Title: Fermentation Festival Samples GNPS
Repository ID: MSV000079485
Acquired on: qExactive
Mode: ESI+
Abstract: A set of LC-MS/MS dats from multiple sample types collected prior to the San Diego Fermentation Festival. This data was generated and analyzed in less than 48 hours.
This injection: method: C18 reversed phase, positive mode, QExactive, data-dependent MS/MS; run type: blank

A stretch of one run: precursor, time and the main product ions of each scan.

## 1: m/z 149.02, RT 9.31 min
105.034 21
107.061 9
108.056 9
108.068 6
109.064 3
121.029 17
122.071 41
131.049 4
140.082 12
149.023 100

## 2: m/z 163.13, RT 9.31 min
105.034 48
110.072 6
120.056 6
121.076 19
122.071 100
123.079 50
136.087 47
140.082 12
145.064 18
146.071 22

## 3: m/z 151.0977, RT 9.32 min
107.086 9
109.065 3
109.076 7
109.101 2
110.072 44
111.079 71
123.080 2
124.087 14
134.071 12
151.098 100

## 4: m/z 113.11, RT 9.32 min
113.060 17
113.071 60
113.084 13
113.090 80
113.108 100

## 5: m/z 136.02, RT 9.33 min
107.061 1
108.089 1
109.011 2
109.076 21
119.061 5
121.064 1
121.089 1
132.073 1
136.022 100

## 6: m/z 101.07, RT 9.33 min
101.035 54
101.071 100
101.079 23
101.108 29

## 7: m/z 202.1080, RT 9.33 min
114.957 31
128.951 18
134.071 20
161.082 100
162.090 20
169.978 10
175.097 9
178.960 19
179.092 18
202.108 74

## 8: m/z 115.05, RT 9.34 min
114.960 6
115.050 62
115.076 26
115.087 28
115.095 100
115.123 31

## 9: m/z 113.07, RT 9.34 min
113.060 12
113.071 54
113.084 14
113.090 78
113.108 100

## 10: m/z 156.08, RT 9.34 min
110.072 100
111.092 2
113.071 2
114.066 16
115.050 3
139.074 25
156.080 14

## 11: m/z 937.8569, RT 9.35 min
197.012 18
198.990 12
213.007 29
214.986 40
229.001 100
230.981 8
232.996 15
247.012 23
435.278 5
937.859 17

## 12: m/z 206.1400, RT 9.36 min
110.071 3
112.087 3
124.087 3
138.103 3
163.098 4
164.093 12
189.092 3
189.114 9
191.143 100
206.140 19

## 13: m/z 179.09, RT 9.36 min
110.072 3
111.092 1
120.056 5
136.087 5
137.082 100
138.103 7
155.975 3
161.082 2
162.102 6
179.093 19

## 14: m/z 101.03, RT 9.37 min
101.035 65
101.071 100
101.079 23
101.108 30

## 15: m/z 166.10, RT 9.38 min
115.964 9
123.092 4
124.087 100
125.071 9
125.082 4
142.967 14
148.087 4
148.112 15
151.076 2
166.098 51

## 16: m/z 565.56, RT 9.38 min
281.295 23
282.279 97
299.305 12
309.326 21
310.310 100
327.337 11

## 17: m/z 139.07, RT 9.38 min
111.080 7
112.087 22
113.964 7
115.964 7
116.972 39
121.004 6
121.029 36
121.101 22
122.072 100
122.079 15

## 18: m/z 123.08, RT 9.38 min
109.666 3
110.398 3
123.079 100

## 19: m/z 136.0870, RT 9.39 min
100.855 1
107.061 2
109.011 5
109.076 39
117.959 1
119.061 10
136.087 100

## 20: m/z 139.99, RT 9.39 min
111.092 4
116.972 100
122.071 43
123.055 7
123.092 12
126.968 1
139.988 2

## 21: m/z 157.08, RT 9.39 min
111.074 4
111.081 3
113.964 4
115.964 100
116.972 3
133.975 23
139.112 4
157.084 80

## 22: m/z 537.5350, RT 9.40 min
281.295 23
282.279 100
299.305 13

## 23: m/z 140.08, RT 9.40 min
111.092 4
112.087 2
116.972 100
122.071 41
123.056 4
123.092 12
126.968 1
140.082 65

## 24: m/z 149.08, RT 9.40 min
105.034 26
107.061 13
108.056 12
108.068 7
121.028 25
121.101 4
122.071 50
131.049 5
140.082 18
149.082 100

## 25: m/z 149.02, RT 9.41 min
105.034 23
107.061 10
108.056 8
108.068 4
109.064 4
121.029 17
122.071 46
131.049 5
140.082 12
149.023 100

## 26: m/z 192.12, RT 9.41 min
109.076 33
110.072 73
111.079 39
112.087 37
134.071 28
149.082 23
150.102 38
151.098 100
152.106 33
175.098 66

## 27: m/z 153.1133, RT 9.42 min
101.012 4
110.072 11
111.080 6
111.092 18
112.036 4
112.087 100
117.960 7
135.117 3
136.087 25
153.113 47

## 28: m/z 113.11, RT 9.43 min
113.060 15
113.071 57
113.084 13
113.090 84
113.108 100

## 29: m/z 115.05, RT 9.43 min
102.986 9
115.050 100

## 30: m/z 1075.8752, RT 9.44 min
171.014 30
197.012 22
213.006 30
214.986 38
229.001 100
247.012 27
267.090 20
281.105 31
601.485 54
769.668 29

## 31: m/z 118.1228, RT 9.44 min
100.112 39
113.093 2
118.123 100

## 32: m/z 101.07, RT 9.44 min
101.035 63
101.071 100
101.079 24
101.108 32

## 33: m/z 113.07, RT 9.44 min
113.060 12
113.071 55
113.084 11
113.090 85
113.108 100

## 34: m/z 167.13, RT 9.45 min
109.076 30
110.084 8
111.092 6
112.087 7
124.087 8
125.082 100
126.102 13
149.023 11
150.103 53
167.129 63

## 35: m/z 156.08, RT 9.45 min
110.072 100
111.092 2
114.066 11
114.959 3
115.107 2
138.066 2
139.074 25
139.122 2
156.080 10

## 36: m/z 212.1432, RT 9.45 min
120.081 22
170.190 4
181.101 26
197.132 5
212.143 100

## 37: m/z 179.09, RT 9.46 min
110.072 4
111.092 3
120.056 4
136.087 4
137.082 100
138.066 2
138.102 8
161.082 2
162.102 6
179.093 20

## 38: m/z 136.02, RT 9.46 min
107.061 1
108.056 1
109.011 1
109.076 17
119.061 4
136.022 100

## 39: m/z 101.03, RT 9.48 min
101.035 66
101.071 100
101.079 21
101.108 34

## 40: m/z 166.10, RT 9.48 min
115.964 9
123.092 2
124.087 100
125.071 7
125.082 3
142.967 12
148.087 4
148.112 14
151.075 4
166.097 58

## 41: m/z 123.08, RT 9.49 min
123.079 100
123.092 69
123.117 14

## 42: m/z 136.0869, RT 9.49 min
107.061 1
109.011 2
109.076 29
119.061 7
121.064 1
136.087 100

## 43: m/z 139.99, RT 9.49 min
100.063 2
111.092 2
112.087 2
116.972 100
122.071 51
123.056 6
123.092 13
126.968 2
139.988 3

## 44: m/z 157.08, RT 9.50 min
111.075 4
111.081 3
111.092 3
115.964 100
121.102 3
133.975 13
139.075 4
139.112 9
157.083 65

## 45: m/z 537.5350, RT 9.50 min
254.248 1
281.295 22
282.279 100
299.305 14

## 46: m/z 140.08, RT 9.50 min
100.100 1
111.092 5
112.087 2
116.972 100
122.071 41
123.056 4
123.092 13
126.968 1
140.082 66

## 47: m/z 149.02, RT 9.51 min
105.034 21
107.061 8
108.056 11
108.068 3
121.028 16
121.101 3
122.071 41
131.049 7
140.082 11
149.023 100

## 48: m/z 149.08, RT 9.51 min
105.034 27
107.061 13
108.056 15
108.068 6
109.064 4
121.028 24
122.071 59
131.049 8
140.082 17
149.082 100

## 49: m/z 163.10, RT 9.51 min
105.034 16
120.056 2
121.076 5
122.071 37
123.079 14
136.087 17
140.082 4
145.065 7
146.071 8
163.098 100

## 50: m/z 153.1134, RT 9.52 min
101.012 5
110.072 10
111.080 5
111.092 19
112.036 5
112.087 100
117.960 7
135.970 4
136.087 27
153.113 52

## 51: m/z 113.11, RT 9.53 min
113.060 18
113.071 69
113.084 16
113.090 100
113.107 98

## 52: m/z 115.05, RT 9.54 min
115.050 57
115.076 26
115.087 36
115.095 100
115.123 11

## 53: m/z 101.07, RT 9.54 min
101.035 67
101.071 100
101.079 16
101.108 34

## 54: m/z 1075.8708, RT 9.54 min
171.014 27
213.006 33
214.985 37
229.001 100
247.011 23
254.963 18
267.090 20
325.078 13
601.486 52
769.674 31

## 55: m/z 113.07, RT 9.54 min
113.060 14
113.071 60
113.084 17
113.090 74
113.108 100

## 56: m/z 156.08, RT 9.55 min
110.072 100
111.092 3
114.066 12
139.074 23
156.079 13

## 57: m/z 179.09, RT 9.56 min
110.072 4
111.092 3
120.056 4
136.087 5
137.082 100
138.102 8
155.975 2
161.081 2
162.102 6
179.093 22

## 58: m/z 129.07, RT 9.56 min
101.071 4
111.081 4
111.092 8
111.117 1
112.095 100

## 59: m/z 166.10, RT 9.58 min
115.964 6
124.087 100
125.071 5
125.082 4
125.090 3
142.967 15
148.086 2
148.112 12
151.075 4
166.097 50

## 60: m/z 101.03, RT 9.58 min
101.035 69
101.071 100
101.079 22
101.108 36
